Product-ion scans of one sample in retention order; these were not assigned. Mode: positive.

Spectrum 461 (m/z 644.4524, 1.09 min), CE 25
Ion m/z = 230.248
Relative intensity = 100

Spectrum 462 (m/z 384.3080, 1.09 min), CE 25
Ion m/z = 384.308
Relative intensity = 100

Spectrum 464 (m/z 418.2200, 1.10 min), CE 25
Ion m/z = 119.086, 120.089, 121.093, 122.096
Relative intensity = 100, 95, 28, 4

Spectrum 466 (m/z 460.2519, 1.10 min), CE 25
Ion m/z = 119.086, 135.081, 281.139, 415.212
Relative intensity = 100, 25, 5, 6

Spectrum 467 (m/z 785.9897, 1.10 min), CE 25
Ion m/z = 92.456, 97.480, 124.435, 227.201, 345.267
Relative intensity = 32, 100, 35, 37, 33

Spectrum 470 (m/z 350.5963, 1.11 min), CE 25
Ion m/z = 75.138, 97.479, 120.093, 211.038
Relative intensity = 85, 99, 86, 100

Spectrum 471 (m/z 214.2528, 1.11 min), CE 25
Ion m/z = 214.006, 214.219, 214.253
Relative intensity = 1, 1, 100

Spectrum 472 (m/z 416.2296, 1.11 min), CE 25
Ion m/z = 119.086, 120.089
Relative intensity = 100, 59

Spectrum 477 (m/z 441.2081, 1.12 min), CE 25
Ion m/z = 119.086
Relative intensity = 100

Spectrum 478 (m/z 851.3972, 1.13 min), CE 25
Ion m/z = 437.194
Relative intensity = 100

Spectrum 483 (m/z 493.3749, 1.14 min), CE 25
Ion m/z = 102.128
Relative intensity = 100

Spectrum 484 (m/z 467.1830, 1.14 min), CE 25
Ion m/z = 94.037, 145.189, 146.175, 152.930, 221.233, 230.754, 467.184
Relative intensity = 5, 5, 4, 5, 5, 6, 100

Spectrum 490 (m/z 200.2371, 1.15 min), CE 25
Ion m/z = 85.102, 200.238
Relative intensity = 2, 100

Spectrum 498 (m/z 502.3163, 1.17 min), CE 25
Ion m/z = 88.113, 119.086
Relative intensity = 100, 16

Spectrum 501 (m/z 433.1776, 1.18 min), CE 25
Ion m/z = 119.086, 120.089, 135.081, 136.084
Relative intensity = 100, 15, 7, 4

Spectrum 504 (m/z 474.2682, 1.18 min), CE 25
Ion m/z = 119.086, 135.081, 281.139, 415.212
Relative intensity = 100, 21, 4, 7

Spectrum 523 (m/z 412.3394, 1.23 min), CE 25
Ion m/z = 103.080, 103.088, 412.340
Relative intensity = 1, 1, 100

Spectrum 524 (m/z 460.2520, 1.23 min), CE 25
Ion m/z = 119.086, 135.081, 281.139, 415.211
Relative intensity = 100, 21, 5, 7

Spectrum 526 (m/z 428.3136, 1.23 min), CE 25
Ion m/z = 82.030, 127.974, 166.914, 270.054, 392.141, 428.314
Relative intensity = 9, 10, 11, 9, 10, 100

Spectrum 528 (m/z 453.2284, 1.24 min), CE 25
Ion m/z = 102.128
Relative intensity = 100

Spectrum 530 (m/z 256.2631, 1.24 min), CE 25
Ion m/z = 88.076, 256.264
Relative intensity = 1, 100

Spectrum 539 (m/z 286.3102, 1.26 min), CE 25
Ion m/z = 117.969, 130.866, 230.248, 251.200, 269.211, 286.310
Relative intensity = 4, 3, 11, 13, 5, 100

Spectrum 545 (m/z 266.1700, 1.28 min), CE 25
Ion m/z = 147.909, 186.933
Relative intensity = 89, 100

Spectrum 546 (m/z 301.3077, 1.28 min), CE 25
Ion m/z = 88.076, 203.953, 281.353
Relative intensity = 100, 96, 100

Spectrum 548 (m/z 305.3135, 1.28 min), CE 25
Ion m/z = 79.929, 148.887, 282.986, 305.315
Relative intensity = 1, 1, 1, 100

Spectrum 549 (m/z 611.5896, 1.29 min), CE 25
Ion m/z = 284.295, 309.296, 310.292, 611.590
Relative intensity = 14, 6, 100, 54

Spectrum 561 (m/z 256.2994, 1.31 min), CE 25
Ion m/z = 127.986, 212.237, 256.300
Relative intensity = 2, 4, 100

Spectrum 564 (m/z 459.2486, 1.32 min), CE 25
Ion m/z = 83.711, 97.482, 119.086, 122.620, 135.081
Relative intensity = 11, 23, 100, 14, 22

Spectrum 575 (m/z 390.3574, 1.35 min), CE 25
Ion m/z = 284.295, 328.321, 328.358, 372.345, 390.358
Relative intensity = 6, 17, 1, 1, 100

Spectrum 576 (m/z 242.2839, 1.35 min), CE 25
Ion m/z = 88.076, 242.284
Relative intensity = 1, 100

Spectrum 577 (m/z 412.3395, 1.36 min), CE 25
Ion m/z = 80.081, 84.081, 248.960, 412.340
Relative intensity = 2, 2, 2, 100

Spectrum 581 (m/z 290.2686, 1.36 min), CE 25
Ion m/z = 91.055, 122.082, 242.247, 290.266
Relative intensity = 11, 7, 17, 100

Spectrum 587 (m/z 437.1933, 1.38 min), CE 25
Ion m/z = 303.120, 437.194
Relative intensity = 1, 100

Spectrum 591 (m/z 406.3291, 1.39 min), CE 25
Ion m/z = 179.076, 360.325, 406.329
Relative intensity = 11, 100, 91

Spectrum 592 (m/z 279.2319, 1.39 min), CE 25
Ion m/z = 80.949, 93.070, 95.086, 103.079, 107.086, 109.102, 121.102, 135.117, 147.117, 149.024, 160.044, 261.221, 279.231
Relative intensity = 20, 11, 30, 9, 13, 15, 16, 12, 11, 30, 10, 22, 100

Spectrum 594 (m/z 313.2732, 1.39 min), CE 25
Ion m/z = 95.086, 109.101, 212.778, 226.915, 244.871, 313.274
Relative intensity = 41, 30, 30, 25, 30, 100

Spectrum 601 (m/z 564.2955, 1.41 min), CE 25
Ion m/z = 97.483, 119.086, 133.065, 204.880
Relative intensity = 18, 100, 12, 9

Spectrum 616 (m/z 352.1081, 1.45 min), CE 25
Ion m/z = 102.128, 335.296
Relative intensity = 100, 10

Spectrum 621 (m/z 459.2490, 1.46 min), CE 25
Ion m/z = 119.086, 127.041, 193.027, 235.047, 302.282, 323.874
Relative intensity = 100, 30, 33, 30, 28, 30

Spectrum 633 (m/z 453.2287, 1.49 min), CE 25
Ion m/z = 102.128, 240.749, 316.869, 453.233
Relative intensity = 100, 4, 5, 6

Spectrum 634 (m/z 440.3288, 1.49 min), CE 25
Ion m/z = 80.759, 81.698, 91.592, 92.348, 97.480, 102.128, 133.085, 197.384, 310.469, 408.438
Relative intensity = 5, 5, 6, 6, 6, 100, 7, 5, 5, 6

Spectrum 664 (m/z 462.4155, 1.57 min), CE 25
Ion m/z = 276.978, 277.062, 312.327, 356.352, 400.380, 462.416
Relative intensity = 1, 1, 2, 18, 7, 100

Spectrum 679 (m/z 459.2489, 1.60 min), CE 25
Ion m/z = 99.118, 119.086, 173.226, 326.830, 330.348, 452.115
Relative intensity = 33, 100, 35, 34, 39, 35

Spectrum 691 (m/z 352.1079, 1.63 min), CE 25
Ion m/z = 102.128
Relative intensity = 100

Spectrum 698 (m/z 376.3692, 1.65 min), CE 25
Ion m/z = 86.889, 139.032, 253.920, 312.325, 313.328, 314.332, 358.361, 376.369
Relative intensity = 1, 1, 1, 3, 2, 9, 1, 100

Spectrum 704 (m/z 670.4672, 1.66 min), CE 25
Ion m/z = 111.116, 119.086, 162.165, 199.230, 256.264, 402.320, 536.395, 579.656, 579.742, 670.468
Relative intensity = 6, 14, 5, 6, 32, 9, 100, 9, 17, 49

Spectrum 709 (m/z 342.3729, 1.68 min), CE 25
Ion m/z = 164.930, 251.043, 286.116, 342.373
Relative intensity = 1, 1, 1, 100

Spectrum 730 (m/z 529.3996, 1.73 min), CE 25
Ion m/z = 184.074
Relative intensity = 100

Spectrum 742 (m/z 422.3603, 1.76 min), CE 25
Ion m/z = 97.481, 422.361
Relative intensity = 2, 100

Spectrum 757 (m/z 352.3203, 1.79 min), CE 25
Ion m/z = 81.071, 83.086, 95.086, 102.128, 109.102, 121.102, 123.117, 135.117, 137.133, 261.869, 317.284, 334.310, 335.296, 352.319
Relative intensity = 19, 9, 32, 100, 24, 16, 12, 9, 9, 9, 22, 16, 73, 100

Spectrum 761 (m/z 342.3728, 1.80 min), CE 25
Ion m/z = 85.590, 283.264, 342.373
Relative intensity = 1, 1, 100

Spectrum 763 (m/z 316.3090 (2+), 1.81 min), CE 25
Ion m/z = 140.144, 266.893, 316.310, 492.475, 493.479
Relative intensity = 45, 6, 30, 100, 19

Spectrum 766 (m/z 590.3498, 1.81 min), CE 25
Ion m/z = 119.086, 133.065, 263.128, 531.274
Relative intensity = 100, 16, 7, 6

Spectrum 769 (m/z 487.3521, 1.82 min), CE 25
Ion m/z = 346.334, 363.334, 487.359
Relative intensity = 100, 5, 12

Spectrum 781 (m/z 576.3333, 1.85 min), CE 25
Ion m/z = 119.086, 133.065, 263.128, 531.270
Relative intensity = 100, 14, 12, 6

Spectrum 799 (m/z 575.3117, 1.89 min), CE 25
Ion m/z = 119.086, 133.066, 263.129, 290.349
Relative intensity = 100, 16, 10, 7

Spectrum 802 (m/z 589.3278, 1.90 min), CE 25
Ion m/z = 89.575, 97.483, 113.148, 142.729, 205.467, 234.200
Relative intensity = 55, 100, 52, 67, 61, 65

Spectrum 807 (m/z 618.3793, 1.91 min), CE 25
Ion m/z = 88.113
Relative intensity = 100

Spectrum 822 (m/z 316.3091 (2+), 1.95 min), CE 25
Ion m/z = 97.480, 104.977, 122.061, 134.114, 140.144, 140.683, 141.147, 182.488, 266.893, 316.313, 492.475, 493.477
Relative intensity = 12, 8, 11, 8, 59, 7, 8, 9, 24, 19, 100, 26

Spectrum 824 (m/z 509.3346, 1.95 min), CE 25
Ion m/z = 120.967, 195.003, 346.334, 368.288, 448.281, 466.293, 509.336
Relative intensity = 5, 5, 15, 8, 21, 100, 22

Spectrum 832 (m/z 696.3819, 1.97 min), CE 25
Ion m/z = 76.147, 80.410, 92.598, 97.478, 97.485, 110.709, 112.822, 115.004, 184.392, 185.655, 366.442, 581.239
Relative intensity = 28, 32, 32, 50, 100, 28, 31, 29, 28, 30, 32, 61

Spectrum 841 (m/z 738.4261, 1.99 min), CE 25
Ion m/z = 102.128
Relative intensity = 100

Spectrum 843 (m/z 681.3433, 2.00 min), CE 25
Ion m/z = 183.212, 195.033, 437.975, 534.850
Relative intensity = 100, 92, 95, 93

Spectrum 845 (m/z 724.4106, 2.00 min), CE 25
Ion m/z = 88.113
Relative intensity = 100

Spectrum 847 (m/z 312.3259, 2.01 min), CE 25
Ion m/z = 244.870, 312.326
Relative intensity = 3, 100

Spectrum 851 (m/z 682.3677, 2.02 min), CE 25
Ion m/z = 186.799, 321.924, 362.125, 412.175, 525.181, 581.244, 590.758, 637.306, 674.891
Relative intensity = 10, 13, 13, 12, 26, 100, 12, 76, 12

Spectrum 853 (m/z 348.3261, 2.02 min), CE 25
Ion m/z = 88.903, 103.055, 151.164, 282.698, 348.326
Relative intensity = 1, 1, 1, 1, 100

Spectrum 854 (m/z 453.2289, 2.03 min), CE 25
Ion m/z = 97.479, 97.485, 102.128, 316.870, 341.631
Relative intensity = 7, 6, 100, 6, 4

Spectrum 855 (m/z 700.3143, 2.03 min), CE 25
Ion m/z = 111.998, 234.073, 246.741, 285.901, 463.521, 659.287
Relative intensity = 4, 5, 5, 5, 5, 100

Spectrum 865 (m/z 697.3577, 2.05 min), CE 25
Ion m/z = 192.855, 242.203, 266.244, 501.457
Relative intensity = 86, 85, 71, 100

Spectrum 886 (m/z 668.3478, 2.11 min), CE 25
Ion m/z = 254.186, 525.181, 581.243, 637.307
Relative intensity = 6, 26, 100, 86

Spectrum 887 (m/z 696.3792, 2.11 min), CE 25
Ion m/z = 182.943, 204.774, 312.833
Relative intensity = 96, 95, 100

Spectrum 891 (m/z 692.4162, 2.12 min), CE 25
Ion m/z = 117.028, 119.086, 133.065, 157.812, 184.073, 225.778, 250.980, 332.370, 369.880, 399.725, 554.312, 579.597, 579.685
Relative intensity = 9, 100, 16, 9, 29, 10, 9, 10, 11, 8, 9, 18, 24

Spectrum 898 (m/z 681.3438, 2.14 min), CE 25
Ion m/z = 169.047, 324.036, 414.708, 422.935, 635.803
Relative intensity = 77, 93, 89, 100, 93

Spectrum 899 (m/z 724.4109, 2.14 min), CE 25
Ion m/z = 88.113, 220.807, 279.711, 451.402, 553.397
Relative intensity = 100, 7, 7, 7, 8

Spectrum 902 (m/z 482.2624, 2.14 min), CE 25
Ion m/z = 104.108, 167.980, 184.074, 421.210, 482.261
Relative intensity = 100, 4, 9, 10, 5

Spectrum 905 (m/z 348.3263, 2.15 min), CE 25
Ion m/z = 97.483, 104.030, 196.585, 197.444, 300.440, 348.326
Relative intensity = 7, 5, 5, 5, 5, 100

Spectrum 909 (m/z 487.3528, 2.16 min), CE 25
Ion m/z = 143.082, 194.161, 273.048, 346.334
Relative intensity = 20, 18, 19, 100

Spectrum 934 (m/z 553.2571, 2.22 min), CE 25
Ion m/z = 122.023, 181.865, 375.273, 401.260, 419.181, 486.581, 553.256
Relative intensity = 5, 4, 5, 5, 5, 6, 100

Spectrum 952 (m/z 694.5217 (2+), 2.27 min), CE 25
Ion m/z = 97.482, 117.091, 145.430, 156.650, 175.133, 184.074, 204.003, 210.052, 223.111, 233.176, 317.186, 352.383, 546.950, 684.367
Relative intensity = 100, 50, 25, 19, 50, 30, 20, 20, 20, 33, 19, 19, 20, 28

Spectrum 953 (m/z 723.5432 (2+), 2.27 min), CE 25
Ion m/z = 97.485, 99.081, 113.147, 115.289, 117.091, 154.752, 159.555, 175.133, 198.610, 233.175, 245.731, 270.157, 339.819, 1148.962
Relative intensity = 74, 34, 24, 27, 100, 25, 26, 52, 24, 33, 29, 28, 27, 32

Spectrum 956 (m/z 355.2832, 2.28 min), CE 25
Ion m/z = 232.746, 337.330, 355.282
Relative intensity = 8, 49, 100

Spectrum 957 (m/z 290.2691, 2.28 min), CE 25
Ion m/z = 90.985, 122.082, 235.837, 242.247, 290.268
Relative intensity = 6, 7, 6, 19, 100

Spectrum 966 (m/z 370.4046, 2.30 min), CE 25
Ion m/z = 135.146, 314.356, 370.405
Relative intensity = 2, 2, 100

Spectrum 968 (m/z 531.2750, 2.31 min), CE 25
Ion m/z = 104.107, 119.086, 133.065, 147.004
Relative intensity = 11, 100, 6, 5

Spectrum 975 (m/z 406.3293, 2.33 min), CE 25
Ion m/z = 115.114, 115.123, 154.038, 203.962, 336.931, 351.844, 360.324, 406.328
Relative intensity = 9, 8, 9, 9, 9, 9, 100, 98

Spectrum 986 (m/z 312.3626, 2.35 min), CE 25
Ion m/z = 162.815, 165.941, 244.870, 312.362
Relative intensity = 3, 3, 3, 100

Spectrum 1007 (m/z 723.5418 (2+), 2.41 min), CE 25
Ion m/z = 97.480, 112.678, 115.076, 117.091, 157.123, 173.520, 175.133, 234.407, 570.564
Relative intensity = 38, 19, 51, 100, 31, 22, 54, 22, 26

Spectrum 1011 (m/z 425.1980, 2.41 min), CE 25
Ion m/z = 88.113, 90.978, 92.893, 102.128, 209.122, 220.935, 288.924, 349.059, 380.297
Relative intensity = 100, 36, 39, 50, 35, 64, 34, 39, 38

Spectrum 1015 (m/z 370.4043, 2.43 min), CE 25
Ion m/z = 80.987, 206.235, 350.773, 370.405
Relative intensity = 2, 2, 2, 100

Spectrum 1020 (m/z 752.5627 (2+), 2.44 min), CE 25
Ion m/z = 87.045, 97.482, 99.081, 108.086, 115.075, 117.091, 175.132, 233.175, 249.738, 383.750, 507.940, 1002.107, 1198.995, 1384.874
Relative intensity = 31, 58, 30, 24, 33, 100, 41, 52, 23, 27, 24, 26, 24, 28

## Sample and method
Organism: Homo sapiens
Acquired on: Thermo Q Exactive Orbitrap
Sample: medium: DMEM with 10% fetal bovine serum; material: renal cancer cells; genotype: STBD1 knockdown (shSTBD1); strain: RCC4; extract: methanol-chloroform lipid extraction; method: positive ion mode
Title: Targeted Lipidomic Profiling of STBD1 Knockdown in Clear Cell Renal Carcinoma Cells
